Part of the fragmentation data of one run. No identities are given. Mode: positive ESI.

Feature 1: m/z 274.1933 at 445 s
• 100.997 = 17
• 119.008 = 20
• 126.051 = 14
• 135.057 = 10
• 137.018 = 14
• 139.059 = 27
• 143.009 = 7
• 145.025 = 30
• 146.001 = 8
• 148.063 = 21
• 154.950 = 8
• 161.022 = 8
• 161.074 = 68
• 163.035 = 56
• 164.971 = 11
• 174.954 = 16
• 181.048 = 44
• 182.079 = 7
• 183.088 = 55
• 189.055 = 25
• 190.971 = 10
• 192.967 = 25
• 207.064 = 100
• 210.980 = 36
• 221.081 = 8
• 225.076 = 23
• 226.974 = 9
• 228.991 = 63
• 233.082 = 57
• 239.049 = 8
• 244.987 = 9
• 249.033 = 8
• 251.094 = 85
• 257.058 = 11
• 267.045 = 11
• 274.193 = 72

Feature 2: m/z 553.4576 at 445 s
• 71.090 = 9
• 85.105 = 17
• 89.064 = 81
• 97.106 = 6
• 113.138 = 7
• 117.099 = 5
• 123.122 = 8
• 133.093 = 100
• 134.096 = 11
• 177.122 = 43
• 183.223 = 5
• 221.152 = 6
• 239.158 = 7
• 251.094 = 8
• 274.196 = 6
• 277.111 = 7
• 296.209 = 24
• 296.711 = 6
• 318.224 = 19
• 318.725 = 6
• 340.237 = 89
• 340.738 = 29
• 341.243 = 6
• 342.234 = 7
• 371.244 = 9
• 487.390 = 6
• 504.354 = 9
• 505.322 = 14
• 519.360 = 5
• 519.859 = 9
• 527.332 = 7
• 527.841 = 7
• 528.350 = 5
• 550.393 = 10
• 551.292 = 6
• 551.382 = 25

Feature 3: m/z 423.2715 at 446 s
• 134.991 = 11
• 153.002 = 47
• 162.987 = 34
• 180.999 = 100
• 182.002 = 5
• 199.010 = 17
• 237.064 = 5

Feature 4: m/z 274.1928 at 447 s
• 100.997 = 18
• 118.925 = 11
• 119.008 = 19
• 135.056 = 12
• 136.938 = 12
• 139.058 = 21
• 145.025 = 25
• 145.999 = 9
• 148.065 = 19
• 154.950 = 10
• 161.073 = 60
• 163.035 = 62
• 172.962 = 16
• 174.959 = 13
• 181.047 = 40
• 183.087 = 60
• 189.052 = 25
• 190.952 = 9
• 190.973 = 9
• 192.967 = 29
• 207.064 = 100
• 208.067 = 10
• 208.963 = 11
• 210.979 = 55
• 225.074 = 16
• 226.973 = 16
• 228.990 = 68
• 233.082 = 44
• 239.047 = 12
• 247.004 = 17
• 251.093 = 78
• 254.968 = 8
• 257.060 = 18
• 259.097 = 10
• 267.046 = 16
• 274.195 = 79

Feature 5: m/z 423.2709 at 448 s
• 134.991 = 12
• 153.002 = 46
• 162.987 = 32
• 180.999 = 100
• 182.002 = 5
• 199.010 = 17
• 237.064 = 5

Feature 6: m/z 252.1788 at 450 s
• 98.980 = 8
• 100.996 = 13
• 113.042 = 9
• 119.007 = 23
• 126.052 = 15
• 133.023 = 5
• 135.056 = 12
• 137.020 = 19
• 139.060 = 31
• 143.008 = 11
• 145.025 = 29
• 148.064 = 17
• 154.952 = 9
• 155.032 = 8
• 160.066 = 13
• 161.019 = 7
• 161.073 = 100
• 163.036 = 71
• 164.038 = 7
• 179.031 = 5
• 181.047 = 55
• 182.048 = 5
• 187.035 = 7
• 189.054 = 25
• 190.955 = 6
• 207.064 = 89
• 210.978 = 9
• 223.061 = 5
• 225.075 = 26
• 226.976 = 7
• 228.989 = 9
• 230.167 = 7
• 233.082 = 40
• 244.988 = 6
• 249.078 = 6
• 252.181 = 23

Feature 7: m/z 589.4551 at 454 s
• 531.413 = 1
• 547.375 = 1
• 586.441 = 1
• 587.440 = 3
• 589.454 = 100

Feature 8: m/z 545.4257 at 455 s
• 487.382 = 2
• 503.347 = 1
• 543.409 = 2
• 545.426 = 100

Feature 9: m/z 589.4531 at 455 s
• 531.405 = 1
• 547.377 = 1
• 586.440 = 1
• 587.441 = 3
• 589.453 = 100

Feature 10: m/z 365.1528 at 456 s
• 145.026 = 6
• 151.083 = 6
• 163.032 = 6
• 189.052 = 9
• 207.064 = 7
• 217.084 = 8
• 227.067 = 7
• 233.079 = 8
• 243.112 = 10
• 245.080 = 6
• 251.098 = 9
• 303.200 = 6
• 321.137 = 6
• 347.203 = 6
• 362.246 = 7
• 362.750 = 24
• 363.301 = 6
• 365.154 = 100

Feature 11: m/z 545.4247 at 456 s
• 487.382 = 1
• 503.348 = 1
• 543.409 = 3
• 545.426 = 100

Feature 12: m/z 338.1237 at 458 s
• 119.091 = 16
• 131.007 = 22
• 161.072 = 15
• 161.138 = 17
• 183.088 = 16
• 205.107 = 19
• 207.064 = 27
• 233.084 = 34
• 249.128 = 32
• 277.107 = 16
• 335.204 = 24
• 338.123 = 100

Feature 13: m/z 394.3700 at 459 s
• 71.086 = 9
• 85.106 = 15
• 89.064 = 75
• 107.083 = 11
• 133.092 = 100
• 151.105 = 22
• 177.119 = 20
• 195.132 = 84
• 285.188 = 17
• 303.197 = 48
• 319.207 = 10
• 321.208 = 14
• 337.220 = 40
• 355.235 = 13
• 391.773 = 21

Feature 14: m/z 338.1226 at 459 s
• 81.074 = 20
• 95.091 = 19
• 109.107 = 15
• 161.070 = 22
• 165.102 = 18
• 181.045 = 23
• 207.062 = 34
• 227.114 = 20
• 251.088 = 42
• 277.114 = 17
• 335.202 = 17
• 338.121 = 100

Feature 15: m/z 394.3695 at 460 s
• 71.088 = 11
• 81.073 = 11
• 85.104 = 24
• 89.063 = 77
• 133.091 = 86
• 147.124 = 12
• 151.106 = 30
• 195.130 = 58
• 215.031 = 13
• 245.079 = 12
• 277.107 = 11
• 285.187 = 31
• 303.198 = 100
• 304.200 = 21
• 321.218 = 15
• 335.198 = 12
• 355.243 = 12
• 391.771 = 29
• 392.281 = 12

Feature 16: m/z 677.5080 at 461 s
• 133.092 = 1
• 337.119 = 4
• 338.120 = 1
• 355.294 = 1
• 365.151 = 7
• 366.156 = 1
• 674.497 = 1
• 675.437 = 2
• 675.481 = 2
• 677.508 = 100

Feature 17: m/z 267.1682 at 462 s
• 215.028 = 5
• 249.158 = 23
• 265.153 = 14
• 267.168 = 100

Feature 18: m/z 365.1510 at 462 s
• 105.037 = 6
• 157.107 = 4
• 243.113 = 5
• 245.080 = 4
• 263.213 = 4
• 303.196 = 8
• 317.191 = 10
• 335.200 = 15
• 336.210 = 4
• 363.201 = 3
• 363.228 = 4
• 365.151 = 100

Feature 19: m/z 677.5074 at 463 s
• 133.092 = 1
• 337.118 = 4
• 338.126 = 1
• 365.151 = 7
• 366.156 = 1
• 674.449 = 1
• 674.495 = 1
• 674.544 = 1
• 675.446 = 2
• 677.508 = 100

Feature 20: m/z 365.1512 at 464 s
• 243.113 = 3
• 245.076 = 5
• 247.096 = 5
• 263.208 = 4
• 303.196 = 4
• 317.190 = 4
• 335.199 = 5
• 336.206 = 3
• 363.272 = 4
• 365.151 = 100

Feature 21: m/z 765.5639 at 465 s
• 337.118 = 1
• 762.470 = 1
• 762.568 = 1
• 763.510 = 2
• 765.564 = 100

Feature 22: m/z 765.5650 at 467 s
• 337.119 = 2
• 355.274 = 1
• 357.291 = 1
• 365.152 = 1
• 451.288 = 3
• 452.291 = 1
• 762.516 = 2
• 763.490 = 3
• 763.548 = 2
• 765.565 = 100

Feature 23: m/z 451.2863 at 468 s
• 89.060 = 2
• 95.089 = 3
• 133.093 = 3
• 135.121 = 4
• 139.082 = 3
• 161.143 = 2
• 163.116 = 3
• 175.120 = 4
• 187.159 = 3
• 205.171 = 7
• 229.167 = 6
• 233.165 = 10
• 239.159 = 2
• 323.266 = 3
• 383.341 = 3
• 395.216 = 9
• 396.221 = 3
• 435.343 = 8
• 448.333 = 7
• 449.277 = 6
• 449.338 = 15
• 451.285 = 100

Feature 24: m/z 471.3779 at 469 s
• 109.067 = 1
• 119.090 = 1
• 123.121 = 1
• 133.107 = 2
• 137.140 = 2
• 141.133 = 1
• 147.087 = 1
• 147.122 = 1
• 149.103 = 2
• 149.138 = 1
• 157.108 = 2
• 161.105 = 1
• 199.158 = 2
• 229.172 = 1
• 245.167 = 3
• 247.177 = 2
• 251.054 = 2
• 307.121 = 3
• 309.269 = 6
• 311.205 = 1
• 355.282 = 4
• 363.185 = 2
• 367.318 = 1
• 383.349 = 4
• 384.348 = 2
• 397.305 = 1
• 425.357 = 5
• 426.365 = 1
• 453.355 = 12
• 454.354 = 3
• 455.371 = 2
• 468.339 = 3
• 469.311 = 2
• 469.356 = 8
• 471.383 = 100

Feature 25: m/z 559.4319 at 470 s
• 95.089 = 1
• 109.106 = 1
• 135.121 = 1
• 139.117 = 1
• 181.129 = 1
• 193.127 = 1
• 217.207 = 1
• 227.150 = 1
• 233.087 = 1
• 235.179 = 1
• 261.159 = 1
• 277.154 = 1
• 333.191 = 1
• 337.244 = 2
• 351.203 = 1
• 447.252 = 1
• 454.363 = 1
• 459.328 = 1
• 486.335 = 1
• 493.344 = 1
• 526.307 = 1
• 526.359 = 3
• 531.344 = 1
• 534.339 = 1
• 534.848 = 1
• 539.379 = 1
• 541.401 = 1
• 543.426 = 2
• 555.901 = 1
• 556.394 = 3
• 556.472 = 1
• 557.252 = 1
• 557.315 = 3
• 557.401 = 18
• 557.472 = 2
• 559.435 = 100

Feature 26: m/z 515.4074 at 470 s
• 81.074 = 1
• 89.066 = 1
• 95.089 = 1
• 105.071 = 1
• 107.089 = 1
• 109.107 = 1
• 119.090 = 1
• 121.105 = 1
• 125.103 = 1
• 131.089 = 1
• 133.090 = 1
• 135.121 = 1
• 137.100 = 1
• 140.114 = 2
• 142.033 = 4
• 149.141 = 1
• 151.084 = 1
• 153.095 = 1
• 161.143 = 1
• 231.045 = 1
• 251.089 = 1
• 331.284 = 1
• 441.342 = 1
• 457.370 = 1
• 490.315 = 1
• 490.812 = 1
• 497.371 = 1
• 499.391 = 1
• 501.411 = 1
• 512.357 = 3
• 513.376 = 17
• 515.411 = 100

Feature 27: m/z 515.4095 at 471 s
• 95.089 = 1
• 107.088 = 1
• 109.105 = 1
• 111.084 = 1
• 121.107 = 1
• 123.089 = 1
• 123.123 = 1
• 131.091 = 1
• 140.113 = 5
• 142.032 = 4
• 149.101 = 1
• 165.098 = 1
• 185.145 = 1
• 201.172 = 1
• 233.086 = 1
• 251.212 = 1
• 261.199 = 1
• 277.104 = 1
• 302.233 = 1
• 329.211 = 1
• 333.206 = 1
• 441.335 = 1
• 457.362 = 1
• 481.395 = 1
• 482.341 = 1
• 482.832 = 1
• 496.398 = 1
• 499.404 = 1
• 512.364 = 1
• 513.373 = 15
• 515.411 = 100

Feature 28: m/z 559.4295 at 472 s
• 81.074 = 1
• 121.107 = 1
• 133.091 = 1
• 133.106 = 1
• 135.084 = 1
• 167.114 = 1
• 249.197 = 1
• 251.092 = 1
• 261.160 = 1
• 277.105 = 1
• 279.249 = 1
• 303.241 = 1
• 307.199 = 1
• 333.195 = 1
• 335.236 = 1
• 337.245 = 1
• 454.362 = 1
• 493.346 = 1
• 515.334 = 1
• 517.356 = 1
• 521.445 = 1
• 526.364 = 2
• 526.866 = 1
• 534.346 = 2
• 534.847 = 1
• 535.354 = 1
• 539.373 = 1
• 541.398 = 1
• 542.411 = 1
• 543.421 = 1
• 544.441 = 1
• 555.892 = 1
• 556.397 = 3
• 557.319 = 3
• 557.402 = 14
• 559.435 = 100

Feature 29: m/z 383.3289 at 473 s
• 311.201 = 7
• 312.209 = 10
• 330.215 = 4
• 383.329 = 100

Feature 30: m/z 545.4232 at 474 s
• 117.096 = 1
• 135.120 = 1
• 245.077 = 1
• 263.089 = 1
• 329.210 = 1
• 337.126 = 1
• 389.265 = 1
• 505.352 = 1
• 542.403 = 1
• 543.356 = 2
• 543.398 = 2
• 545.423 = 100

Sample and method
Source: Homo sapiens
MS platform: impact
Study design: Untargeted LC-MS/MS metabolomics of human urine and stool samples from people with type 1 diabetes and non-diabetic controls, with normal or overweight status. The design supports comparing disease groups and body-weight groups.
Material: Stool
Method: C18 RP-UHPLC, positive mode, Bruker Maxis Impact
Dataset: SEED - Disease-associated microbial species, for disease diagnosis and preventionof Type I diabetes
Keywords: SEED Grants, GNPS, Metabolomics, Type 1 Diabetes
